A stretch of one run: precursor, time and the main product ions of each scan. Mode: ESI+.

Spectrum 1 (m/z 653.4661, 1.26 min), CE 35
79.923:53 89.060:84 115.839:57 133.086:100 134.878:59 228.850:53 341.179:61 353.783:52 377.318:65 505.756:80 560.875:68

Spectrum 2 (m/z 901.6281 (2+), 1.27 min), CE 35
150.108:5 173.049:6 173.453:13 173.462:100 181.835:6 195.574:7 222.842:6 226.827:6 234.030:7 246.248:6 259.508:8 269.683:7 281.990:6 480.320:8 539.636:7 603.535:10 693.748:7 847.432:8 1227.839:8 1299.228:8 1477.096:10 1568.909:10

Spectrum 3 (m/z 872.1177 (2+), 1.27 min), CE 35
147.335:15 147.345:16 147.354:38 147.364:40 147.374:24 171.875:14 173.458:100 173.467:24 188.100:15 198.238:15 200.575:14 201.226:14 215.133:13 347.812:15 370.223:17 518.654:15 573.488:24 575.504:20 589.482:18 599.504:23 601.516:21 1232.502:18

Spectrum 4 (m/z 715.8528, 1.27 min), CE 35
87.045:47 89.060:100 102.068:18 116.005:16 126.908:16 133.087:54 177.113:39 346.860:18 390.124:17 521.781:17 713.578:18

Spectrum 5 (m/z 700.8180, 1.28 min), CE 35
87.045:21 88.989:10 89.060:100 121.078:12 124.081:11 133.087:77 158.890:10 171.208:10 177.114:29 199.830:11 275.743:12 294.338:14 363.689:11

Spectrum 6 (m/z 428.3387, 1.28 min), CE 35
103.039:100 119.080:73 155.836:57 164.921:67 164.938:64 183.790:60 230.855:61 344.751:68 379.275:57 383.847:59 384.903:67 411.844:65

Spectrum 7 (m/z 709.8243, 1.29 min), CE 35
87.045:41 89.060:100 102.068:16 117.092:17 125.943:12 133.087:86 177.114:74 199.128:13 221.140:17 267.180:12 274.757:14 353.358:12 496.275:18 594.209:13 608.399:17 662.248:14 664.462:25

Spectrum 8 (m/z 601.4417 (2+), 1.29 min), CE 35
117.897:8 118.974:7 126.316:7 132.627:8 133.086:48 150.089:8 153.371:8 166.477:10 172.711:11 173.457:100 173.466:23 176.639:10 177.113:21 178.116:10 243.287:10 265.164:12 265.786:11 340.564:12 356.833:11 416.258:21 603.366:12 605.279:11

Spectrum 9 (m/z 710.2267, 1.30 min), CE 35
87.045:44 89.060:100 90.874:12 130.968:11 133.087:69 177.113:21 213.117:10 221.141:11 224.941:12 335.291:11 564.338:12

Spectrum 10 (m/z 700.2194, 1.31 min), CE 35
87.045:33 89.060:100 117.092:11 133.087:59 177.114:24 190.124:9 198.947:7 199.104:8 290.025:7 414.772:9 421.064:9 604.569:8

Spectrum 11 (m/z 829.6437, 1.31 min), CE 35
89.060:71 102.956:29 133.086:100 138.984:41 154.835:42 156.934:42 166.001:39 277.820:46 301.817:46 370.102:47 373.005:49 755.200:49

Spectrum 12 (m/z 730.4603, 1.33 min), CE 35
87.045:37 89.060:100 90.097:13 100.010:13 102.068:14 103.040:21 106.886:14 133.087:63 144.848:14 177.114:30 457.341:14 504.158:15

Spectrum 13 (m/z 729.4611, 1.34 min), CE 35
87.045:36 89.060:100 133.087:60 168.969:19 177.113:23 189.218:21 385.372:20 449.020:16

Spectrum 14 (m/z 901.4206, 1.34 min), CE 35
98.903:19 133.086:100 148.081:25 152.016:28 168.107:34 177.112:83 255.874:34

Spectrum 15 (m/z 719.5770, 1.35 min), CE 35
87.045:26 89.060:100 99.910:13 102.068:16 133.087:59 177.113:27 208.075:12 221.140:16 229.126:13 469.734:17 500.951:14 573.531:13 656.547:14

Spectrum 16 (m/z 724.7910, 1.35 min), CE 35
85.010:14 87.045:48 89.060:100 102.068:20 133.087:56 142.855:16 177.113:22 234.788:14 280.208:18 584.154:17

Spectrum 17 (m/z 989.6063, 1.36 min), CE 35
98.053:28 100.012:29 114.937:33 118.056:30 130.858:37 131.070:44 133.086:100 137.962:38 145.837:36 152.996:39 155.993:40 157.933:38 173.900:45 177.112:94 181.024:42 221.139:57 271.860:53 311.725:53 520.280:50 553.708:49 792.298:55

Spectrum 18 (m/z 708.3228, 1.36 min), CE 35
87.045:68 89.060:100 106.973:29 133.082:30 133.087:80 153.166:26 177.113:51 182.940:31 208.819:29 228.171:33 277.219:45 383.144:76 439.208:83 462.379:35 495.273:84 551.333:67 601.179:39 607.397:60 663.460:83

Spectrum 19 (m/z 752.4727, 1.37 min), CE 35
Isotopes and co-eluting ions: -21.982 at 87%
87.044:30 89.060:75 119.037:31 128.008:27 133.086:100 177.112:74 193.837:39 193.942:38 227.201:63 281.017:40 414.236:43 474.338:47

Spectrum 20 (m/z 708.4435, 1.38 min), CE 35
87.045:22 89.060:100 133.087:92 150.818:17 221.140:22 227.201:19 233.191:21 255.302:18 259.992:20 277.218:26 281.349:19 364.970:18 368.825:21 383.146:21 391.133:17 439.208:61 495.271:78 551.332:38 607.398:53 663.463:53

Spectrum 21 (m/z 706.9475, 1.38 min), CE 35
86.928:27 87.045:35 89.060:100 89.894:31 125.091:35 133.087:54 177.114:35 230.221:35 430.673:30 642.243:37

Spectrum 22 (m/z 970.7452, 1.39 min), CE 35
102.130:50 104.962:56 110.092:57 133.086:76 136.961:71 142.812:73 161.955:91 288.727:90 648.353:100

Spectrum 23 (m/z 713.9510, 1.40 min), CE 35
82.098:37 89.060:100 92.028:30 103.025:30 127.968:32 133.087:52 190.125:30 221.141:48 335.132:33 584.875:39 588.442:34 687.362:41

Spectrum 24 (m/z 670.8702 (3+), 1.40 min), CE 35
161.921:6 166.277:7 173.461:100 176.176:7 177.112:18 182.346:7 191.468:7 295.336:8 298.467:8 332.722:10 418.923:10 459.884:9 471.931:9 691.587:9 881.873:9 1098.208:9 1362.889:9

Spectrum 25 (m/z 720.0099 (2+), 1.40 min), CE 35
126.185:9 133.086:37 147.330:12 147.338:17 147.348:18 147.357:49 147.368:22 147.376:17 173.462:100 177.112:35 187.295:12 187.901:11 204.335:14 265.796:15 303.499:14 306.046:16 332.672:13 366.659:13 510.298:14 698.303:19

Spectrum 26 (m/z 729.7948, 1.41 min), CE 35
89.060:99 133.087:100 278.889:49 563.205:58

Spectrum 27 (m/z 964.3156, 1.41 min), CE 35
117.092:42 133.086:100 149.872:49 173.186:47 229.133:56 293.338:60 428.464:68 647.078:74 671.508:82 766.247:68 788.510:69

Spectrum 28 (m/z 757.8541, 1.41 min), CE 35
87.044:40 89.060:84 95.019:27 95.054:27 118.942:36 133.086:100 189.879:45 223.101:44 292.917:57 303.971:46 327.223:49 457.947:55 527.751:72

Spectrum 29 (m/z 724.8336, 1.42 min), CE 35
87.045:46 89.060:95 102.068:24 133.087:100 143.055:14 156.860:16 177.113:33 294.264:16 299.340:16 353.709:17 371.231:18 473.658:15

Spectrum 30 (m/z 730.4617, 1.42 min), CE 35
89.060:100 103.040:31 109.924:23 133.087:97 147.976:24 150.812:25 182.979:22 284.318:22 337.321:22 351.994:24 365.377:20 487.727:22 500.845:24 584.458:24 710.402:28

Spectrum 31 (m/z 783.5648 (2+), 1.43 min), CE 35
131.418:6 131.827:6 133.086:7 173.461:100 192.225:6 198.021:6 199.755:8 213.219:7 221.556:7 253.620:7 583.759:7 887.241:8 1064.859:8

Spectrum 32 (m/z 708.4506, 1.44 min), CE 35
87.044:36 89.060:91 100.124:26 119.062:34 121.977:29 133.087:95 169.216:32 227.203:52 277.218:68 305.309:31 383.144:53 439.207:72 445.411:30 495.273:100 497.561:32 551.334:43 607.397:67 631.941:31 663.460:94 691.467:42

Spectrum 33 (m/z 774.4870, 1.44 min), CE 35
85.101:29 87.044:49 89.060:100 101.131:33 103.076:37 104.059:31 107.920:35 133.086:90 140.042:51 159.002:51 163.984:56 177.112:72 203.963:53 206.086:54 241.217:58 241.931:59 248.949:58 292.062:57 321.769:54 365.266:60 531.586:60 561.049:65

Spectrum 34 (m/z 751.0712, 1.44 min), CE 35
89.060:71 104.878:51 122.841:57 124.926:67 125.933:75 131.102:63 156.972:74 397.980:86 403.936:100 555.298:90 689.141:94

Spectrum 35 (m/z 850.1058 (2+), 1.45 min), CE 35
142.039:8 159.340:10 173.457:100 173.466:29 188.754:9 229.296:11 280.703:9 293.042:10 401.689:12

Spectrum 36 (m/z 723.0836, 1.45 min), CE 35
89.060:100 102.038:71 122.027:66 134.938:78 180.123:66 216.798:73 316.876:76 413.206:78 688.638:74

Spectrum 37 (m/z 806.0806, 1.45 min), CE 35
87.044:36 89.060:100 98.948:36 102.882:36 133.086:70 157.845:60 177.113:75 200.807:77 250.163:58 253.008:68 398.724:71 471.329:91 699.363:74

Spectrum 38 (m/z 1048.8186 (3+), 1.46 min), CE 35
171.864:4 173.461:100 229.787:6 232.134:5 250.505:5 274.550:6 278.218:5 326.049:6 436.839:8 1107.339:8 1489.459:7 1551.788:9 1996.891:8

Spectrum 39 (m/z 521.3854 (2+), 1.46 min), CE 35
104.385:5 105.070:7 112.277:6 133.086:8 159.413:6 173.458:100 174.144:7 177.113:10 197.056:7 210.332:9 217.101:7 221.139:8 238.096:8 354.689:9 613.322:9 684.660:9 689.790:11 778.343:11

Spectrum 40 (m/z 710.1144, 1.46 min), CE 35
82.996:17 84.076:16 87.045:22 89.060:100 114.000:21 133.087:48 145.150:17 189.782:16 197.081:17 202.183:16 221.140:19 231.167:16 439.077:21 440.210:22 559.093:18 614.085:19 664.458:19

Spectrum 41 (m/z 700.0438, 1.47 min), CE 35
87.044:29 89.060:100 133.087:76 133.092:22 177.114:50 199.127:29 200.965:23 229.950:26 402.368:23 599.652:23 693.110:24

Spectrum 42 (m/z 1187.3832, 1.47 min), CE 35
137.836:75 144.139:61 161.077:62 220.238:78 265.234:97 615.481:97 691.510:88 1068.628:100

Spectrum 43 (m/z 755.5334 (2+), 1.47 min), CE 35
133.086:12 152.957:6 173.457:100 173.466:41 199.475:8 241.249:7 244.751:8 265.533:7 279.476:7 768.479:8 879.628:8 1329.749:10 1390.885:11

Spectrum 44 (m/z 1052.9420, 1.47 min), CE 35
105.030:26 109.892:26 110.904:29 121.862:28 129.872:30 133.086:100 133.950:32 160.908:44 161.139:36 174.976:34 255.171:44 586.533:52 918.996:47 1035.742:61

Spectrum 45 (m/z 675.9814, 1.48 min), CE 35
89.060:100 102.079:34 124.899:30 133.086:78 157.051:33 161.986:32 207.762:35 208.903:29 211.143:30 330.898:32 495.983:30 548.244:31 553.857:32

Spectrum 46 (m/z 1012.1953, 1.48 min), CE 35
126.996:72 145.089:67 156.012:83 169.128:82 188.010:85 312.025:100 937.995:100

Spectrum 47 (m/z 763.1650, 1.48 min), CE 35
87.044:28 89.060:36 119.865:35 120.093:35 126.860:34 133.086:100 135.998:33 159.799:36 167.862:40 178.004:37 182.225:45 284.072:47 293.812:58 338.253:44 454.546:52 468.534:56 595.732:54 619.273:48 684.100:47

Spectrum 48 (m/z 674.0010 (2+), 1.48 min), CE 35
119.101:8 122.162:8 133.061:10 133.086:31 137.878:8 140.485:9 150.052:9 151.433:11 158.250:9 159.209:8 163.033:10 173.457:100 173.466:42 177.112:12 191.829:12 210.003:13 241.215:11 272.740:12 460.285:13 621.107:13 820.869:13 892.067:13

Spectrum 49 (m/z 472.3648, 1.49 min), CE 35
70.042:67 133.086:100 194.179:69 195.193:95 303.743:74 307.994:80 462.783:76

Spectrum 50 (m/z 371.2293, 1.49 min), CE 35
77.090:64 77.109:67 100.044:65 129.055:100 147.065:70 164.921:66 225.903:62 273.335:70 309.125:77

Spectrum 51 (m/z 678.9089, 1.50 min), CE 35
87.037:44 89.060:100 99.076:39 128.075:41 133.086:46 213.040:45 419.061:47 589.324:51

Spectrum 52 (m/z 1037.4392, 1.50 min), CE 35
107.850:53 121.044:44 133.086:100 134.888:56 141.925:67 246.736:67 694.080:83

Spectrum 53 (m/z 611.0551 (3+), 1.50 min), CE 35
154.135:13 157.173:11 163.227:11 173.456:100 173.465:82 177.113:81 199.126:35 221.139:70 221.641:22 234.696:13 251.664:18 252.284:16 265.165:19 309.192:16 438.630:16 505.967:17 585.141:20 959.727:19 1126.109:19

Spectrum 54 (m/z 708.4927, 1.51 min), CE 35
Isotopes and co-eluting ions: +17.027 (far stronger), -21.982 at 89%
87.045:21 89.060:40 127.878:13 133.086:21 144.140:13 179.988:12 227.203:19 256.312:12 272.871:14 277.219:18 356.922:15 474.672:14 495.273:44 551.334:19 607.399:24 648.337:14 663.459:30 708.501:100

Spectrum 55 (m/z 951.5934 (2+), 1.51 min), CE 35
173.457:100 173.466:37 181.057:10 182.321:11 317.438:12 344.035:11 443.022:12 456.504:12 552.318:13 660.614:12 815.634:11 818.509:15 1035.910:14 1333.797:16 1651.633:13

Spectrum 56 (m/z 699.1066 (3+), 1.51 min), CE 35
170.983:17 171.092:18 171.912:20 173.457:100 173.466:44 174.577:17 177.112:23 182.953:16 255.774:20 277.237:21 296.389:23 310.203:21 446.983:21 450.951:22 815.819:21 919.058:23 1226.048:28 1612.980:24 1954.159:26

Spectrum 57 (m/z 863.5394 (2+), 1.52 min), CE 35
171.539:12 173.456:100 173.465:92 176.705:12 177.112:19 221.138:13 224.452:14 237.150:13 258.554:13 360.508:12 397.244:12 619.044:13 847.595:21 1269.622:15 1321.377:14

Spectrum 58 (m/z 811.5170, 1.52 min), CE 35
87.044:41 89.060:100 114.090:55 119.056:54 133.086:55 149.821:63 152.888:50 154.173:56 162.161:56 163.153:64 169.028:67 190.772:55 489.368:72 811.516:97

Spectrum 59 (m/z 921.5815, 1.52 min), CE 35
94.878:47 109.863:56 133.086:96 135.035:60 141.050:59 168.808:62 175.165:71 186.103:74 196.986:82 202.119:79 269.227:78 272.209:79 328.369:79 343.421:78 354.116:89 446.835:90 534.808:100 557.962:81 680.370:90

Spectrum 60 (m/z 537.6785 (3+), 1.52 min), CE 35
155.099:12 173.456:55 173.466:37 177.112:100 199.126:34 221.139:49 243.152:18 251.666:15 264.744:12 265.166:14 283.176:13 309.191:15 353.219:11 616.118:12 635.384:12 643.248:11 679.408:16 713.888:12 784.488:11 892.825:11 1201.553:11 1403.216:11

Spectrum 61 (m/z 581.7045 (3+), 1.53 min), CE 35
153.940:9 155.099:21 159.055:8 159.666:10 173.456:62 173.465:52 175.097:11 177.112:100 198.003:11 199.126:33 221.139:73 230.025:11 239.148:11 243.152:14 265.165:16 283.175:30 309.193:13 353.217:17 361.750:11 425.348:11 812.487:15 869.328:12

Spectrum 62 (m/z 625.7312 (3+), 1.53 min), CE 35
150.848:5 155.100:9 156.357:5 173.461:100 175.097:8 177.112:37 191.489:6 199.125:19 218.077:7 221.139:19 229.652:7 237.048:7 243.151:9 265.165:8 317.491:8 349.995:7 498.316:8 872.549:9 1038.227:9 1313.066:8 1540.778:9

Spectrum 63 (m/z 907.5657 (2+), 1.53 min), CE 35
147.342:19 147.351:29 147.361:46 147.371:11 147.381:19 173.463:100 177.112:21 199.125:15 221.139:19 226.855:14 232.250:15 245.800:13 249.196:15 263.420:15 323.889:15 347.624:15 483.082:17 1139.412:20 1488.316:15 1605.578:18 1663.808:16

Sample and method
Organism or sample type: Homo sapiens
Acquired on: Obitrap ID-X Tribrid
Sample: material: tibial bone; time: 219 days post-mortem; decomposition stage: Skeletonised; clinical group: deceased body donor; method: reversed-phase C18, positive ESI, lipidomics
Data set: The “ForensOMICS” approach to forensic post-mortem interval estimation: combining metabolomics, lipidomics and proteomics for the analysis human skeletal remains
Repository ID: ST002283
